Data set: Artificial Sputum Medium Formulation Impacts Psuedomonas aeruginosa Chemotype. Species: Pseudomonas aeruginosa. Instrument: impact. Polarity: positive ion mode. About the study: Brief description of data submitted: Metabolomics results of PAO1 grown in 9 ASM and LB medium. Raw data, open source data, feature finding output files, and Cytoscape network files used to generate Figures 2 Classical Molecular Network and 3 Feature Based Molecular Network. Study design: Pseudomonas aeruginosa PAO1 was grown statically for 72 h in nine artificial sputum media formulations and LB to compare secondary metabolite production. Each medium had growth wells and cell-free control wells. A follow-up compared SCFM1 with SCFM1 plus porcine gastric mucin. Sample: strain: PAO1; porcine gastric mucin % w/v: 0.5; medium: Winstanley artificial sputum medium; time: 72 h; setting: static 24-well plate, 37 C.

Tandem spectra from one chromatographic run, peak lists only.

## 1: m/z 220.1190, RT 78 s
M/Z	norm. int.
82.9998	5
86.9528	5
89.0351	6
98.9748	100
112.0478	5
116.9886	7
132.0476	11
134.9438	5
134.9932	5
141.0648	4
146.0795	5
156.9698	5
158.0626	4
158.9948	10
182.9767	5

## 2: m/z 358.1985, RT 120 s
M/Z	norm. int.
70.0647	28
86.0971	17
96.0459	4
98.0583	8
98.9772	10
116.0733	5
148.0628	6
166.0950	5
181.0917	5
183.1500	6
184.1544	9
199.1099	5
215.1372	7
227.1045	8
230.1387	8
245.1133	100
246.1186	6
268.1635	4

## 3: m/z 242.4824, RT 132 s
M/Z	norm. int.
70.0642	14
98.9747	100
100.9718	7
101.0086	11
113.0699	4
116.9845	23
130.0493	4
140.0125	4
140.9596	7
153.0539	4
153.0717	4
159.0737	4
164.1190	6
169.9031	4
175.1134	4
177.0645	4
226.2149	4
230.1149	4

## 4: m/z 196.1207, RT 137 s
M/Z	norm. int.
70.9572	18
72.9377	11
98.0584	5
103.0550	8
111.9844	15
114.9467	48
120.0799	15
130.9625	7
132.9581	35
133.9606	4
140.9600	5
142.9537	100
150.9691	9
155.9745	38
169.0762	23
170.0804	7
179.0567	7
180.0632	4

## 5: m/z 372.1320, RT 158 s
M/Z	norm. int.
84.0186	5
116.0712	4
131.9541	6
159.0945	7
173.0942	4
183.0914	4
210.0792	61
211.0862	100
211.1430	4
215.0312	4
237.0661	6
243.0603	8
272.9387	10
310.1115	6
325.2284	5
357.1111	5
357.1611	4
372.1320	53

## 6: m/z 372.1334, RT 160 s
M/Z	norm. int.
70.0666	6
79.0188	5
112.0763	6
119.0484	4
120.0879	5
123.0667	4
173.1050	6
182.0847	17
197.0707	10
210.0831	47
211.0864	100
212.0917	11
219.1184	4
225.0680	8
240.1203	5
245.1331	4
268.0866	4
372.1333	41

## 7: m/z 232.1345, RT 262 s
M/Z	norm. int.
110.0104	7
127.9890	5
133.0537	6
142.9527	9
144.0444	14
159.0671	69
160.0734	15
162.0540	9
163.0555	8
172.0772	23
174.9048	6
184.0749	6
186.0902	39
187.0951	12
203.0389	7
207.0539	10
217.1602	6
232.1335	100

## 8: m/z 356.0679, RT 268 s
M/Z	norm. int.
141.0136	5
179.0602	18
181.0737	5
207.0544	100
208.0593	17
219.0231	56
220.0253	12
225.0663	13
237.0333	35
238.0361	7
244.0400	30
253.0448	25
255.0436	17
255.0898	5
256.9645	8
262.0436	5
263.0125	11
281.0222	5

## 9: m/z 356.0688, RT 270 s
M/Z	norm. int.
98.9735	4
179.0599	14
180.0649	12
181.0720	4
207.0547	100
208.0583	17
219.0220	76
220.0250	4
225.0665	15
237.0325	39
238.0398	6
244.0397	26
253.0453	34
255.0439	15
256.0458	4
256.9643	10
263.0129	10
272.9466	4

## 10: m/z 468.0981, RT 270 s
M/Z	norm. int.
207.0548	19
208.0577	4
219.0237	10
225.0654	6
237.0338	6
244.0400	10
247.0473	100
253.0452	8
263.0107	4

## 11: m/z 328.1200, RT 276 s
M/Z	norm. int.
198.0899	5
226.0916	3
282.0768	100
283.0809	19
284.0912	13
300.0876	5

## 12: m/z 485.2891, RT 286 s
M/Z	norm. int.
158.0820	17
159.1172	10
209.1315	29
211.1516	7
213.1631	14
227.1419	21
227.1773	7
295.2433	8
309.2549	7
319.2428	19
337.2524	52
338.2556	17
412.2835	100
413.2858	26
414.2910	13
430.2941	18
468.2413	8
470.2870	16

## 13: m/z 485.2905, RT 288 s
M/Z	norm. int.
89.0573	23
146.1051	19
158.0821	24
199.1510	27
209.1284	29
213.1640	21
227.1409	28
233.1140	20
242.9924	21
260.1639	19
310.2672	23
327.2067	23
337.2547	37
338.2548	24
412.2830	100
413.2644	57
413.7429	22
470.2846	37

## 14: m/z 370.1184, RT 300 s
M/Z	norm. int.
95.0860	4
162.0550	34
163.0601	4
174.0548	100
175.0588	5
197.0706	96
198.0751	15
209.0709	82
210.0726	9
211.0907	3
352.1081	17
353.1119	4
370.1167	14

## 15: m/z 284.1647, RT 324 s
M/Z	norm. int.
130.0655	13
132.0447	15
144.0445	13
146.0592	11
158.0600	100
159.0680	84
160.0742	18
162.0555	18
172.0766	62
174.0549	17
175.0635	67
183.0689	12
184.0759	45
185.0815	12
186.0911	13
196.0765	15
198.0922	14
284.1641	76

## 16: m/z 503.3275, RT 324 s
M/Z	norm. int.
242.1535	7
244.1694	100
245.1731	20
260.1643	81
261.1678	13

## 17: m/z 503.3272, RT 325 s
M/Z	norm. int.
242.1540	8
244.1696	100
245.1727	19
260.1644	80
261.1680	16

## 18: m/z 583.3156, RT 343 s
M/Z	norm. int.
268.0963	21
270.1848	100
271.1883	19
314.1389	3

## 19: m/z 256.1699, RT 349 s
M/Z	norm. int.
130.0649	5
146.0613	18
147.0677	6
159.0681	58
160.0749	5
168.0805	6
172.0751	38
173.0833	24
174.0543	16
175.0636	41
176.0683	4
184.0759	34
185.0837	27
186.0548	100
186.0895	10
188.0695	16
198.0943	9
256.1696	52

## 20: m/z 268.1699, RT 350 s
M/Z	norm. int.
145.0524	10
159.0682	56
160.0739	6
172.0756	27
173.0838	6
183.0681	46
184.0752	35
185.0823	9
186.0895	4
196.0757	27
197.0837	14
198.0910	20
199.0961	4
210.0910	81
211.0983	38
212.1057	5
224.1070	4
268.1699	100

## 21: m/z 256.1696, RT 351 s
M/Z	norm. int.
146.0602	17
147.0683	5
159.0678	100
160.0752	5
168.0796	4
172.0750	35
173.0835	9
174.0554	6
175.0627	29
184.0766	36
185.0834	28
186.0550	72
186.0916	9
188.0711	9
198.0923	8
200.0702	7
202.0868	6
256.1695	59

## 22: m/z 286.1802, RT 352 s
M/Z	norm. int.
158.0609	37
159.0675	48
160.0742	10
162.0559	10
172.0755	31
174.0545	12
175.0629	58
184.0754	19
186.0890	9
188.0706	11
196.0753	18
197.0791	15
198.0915	12
200.0715	11
201.0762	14
202.0873	11
216.1020	8
286.1805	100

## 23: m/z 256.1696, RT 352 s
M/Z	norm. int.
146.0589	11
158.0597	4
159.0680	100
160.0748	8
168.0816	5
172.0759	40
173.0831	6
174.0563	5
175.0626	21
184.0760	55
185.0830	30
186.0550	48
186.0904	11
188.0717	9
198.0920	5
200.0733	4
256.1699	76

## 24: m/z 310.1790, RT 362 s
M/Z	norm. int.
146.0578	5
156.0798	4
158.0598	56
159.0669	8
168.0776	6
172.0736	8
184.0762	52
185.0814	17
186.0548	100
187.0580	14
196.0744	8
198.0907	4
201.0802	5
209.0840	4
210.0921	4
264.1411	5
278.1608	4
310.1798	37

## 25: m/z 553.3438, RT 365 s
M/Z	norm. int.
268.1689	100
269.1732	21
270.1862	17
286.1799	84
287.1830	15
290.1508	6

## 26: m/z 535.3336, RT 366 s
M/Z	norm. int.
268.1691	100
269.1730	18
270.1846	16

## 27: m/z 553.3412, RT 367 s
M/Z	norm. int.
268.1691	93
269.1727	19
270.1842	32
271.1882	4
284.1633	4
286.1800	100
287.1841	22

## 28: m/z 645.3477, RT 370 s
M/Z	norm. int.
85.0288	2
153.1295	2
160.1199	2
183.0994	9
228.0892	2
230.9727	2
260.1600	2
286.1801	2
315.1055	18
332.1956	2
333.1212	4
353.2308	25
354.2341	4
392.8065	2
475.2177	4
477.2305	2
499.2862	11
645.3455	100

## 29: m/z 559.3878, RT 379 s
M/Z	norm. int.
270.1848	29
271.1886	7
272.2007	100
273.2038	17
288.1953	88
289.1988	20

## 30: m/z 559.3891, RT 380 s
M/Z	norm. int.
270.1852	37
271.1891	8
272.2007	100
273.2037	19
288.1959	89
289.1981	19
